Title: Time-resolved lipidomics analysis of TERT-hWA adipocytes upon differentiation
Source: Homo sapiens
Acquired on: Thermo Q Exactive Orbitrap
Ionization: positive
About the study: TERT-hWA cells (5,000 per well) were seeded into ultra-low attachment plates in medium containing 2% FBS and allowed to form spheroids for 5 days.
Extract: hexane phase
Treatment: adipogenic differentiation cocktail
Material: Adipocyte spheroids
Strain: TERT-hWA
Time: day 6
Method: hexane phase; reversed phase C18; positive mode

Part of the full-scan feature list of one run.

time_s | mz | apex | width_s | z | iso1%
610 | 269.1749 | 3.6e4 | 263 | - | -
610 | 829.4813 | 3.2e4 | 11 | - | -
612 | 554.5631 | 2.2e5 | 19 | 1 | 35
612 | 531.4868 | 2.1e5 | 16 | 1 | 35
612 | 641.8385 | 5.6e4 | 234 | - | -
612 | 272.1496 | 4.3e4 | 183 | - | -
612 | 299.1470 | 4.3e4 | 183 | - | -
612 | 391.1078 | 3.7e4 | 53 | - | -
615 | 672.5001 | 1.3e5 | 11 | - | -
615 | 750.7943 | 7.1e4 | 277 | - | -
615 | 257.1362 | 5.4e4 | 218 | - | -
615 | 429.2616 | 4.3e4 | 161 | - | -
615 | 269.0746 | 4.3e4 | 277 | - | -
615 | 271.1156 | 3.8e4 | 293 | - | -
615 | 630.8059 | 3.2e4 | 56 | - | -
618 | 309.2040 | 5.6e4 | 178 | - | -
618 | 631.8098 | 3.7e4 | 156 | - | -
618 | 299.2584 | 3.2e4 | 231 | - | -
618 | 253.2163 | 2.9e4 | 129 | - | -
618 | 257.0998 | 2.7e4 | 24 | - | -
620 | 337.2529 | 1.7e5 | 13 | 1 | 32
620 | 392.3068 | 1.3e5 | 11 | - | -
620 | 714.5832 | 1.1e5 | 13 | 1 | 49
620 | 635.4448 | 9.8e4 | 13 | 1 | 48
620 | 686.5519 | 9.7e4 | 13 | - | -
620 | 700.5674 | 9.4e4 | 11 | - | -
620 | 589.3890 | 8.6e4 | 13 | - | -
620 | 736.6093 | 7.6e4 | 21 | - | -
620 | 562.5413 | 4.5e4 | 13 | - | -
620 | 269.1364 | 3.9e4 | 186 | - | -
620 | 313.1621 | 3.2e4 | 21 | - | -
620 | 436.8578 | 3.0e4 | 105 | - | -
620 | 334.2227 | 3.0e4 | 59 | - | -
623 | 490.4267 | 1.5e5 | 16 | 1 | 42
623 | 518.4578 | 1.0e5 | 16 | - | -
623 | 546.4874 | 1.0e5 | 13 | - | -
623 | 524.5048 | 9.9e4 | 11 | - | -
623 | 514.4839 | 4.8e4 | 32 | - | -
623 | 662.5018 | 4.6e4 | 11 | - | -
623 | 267.1207 | 3.6e4 | 145 | - | -
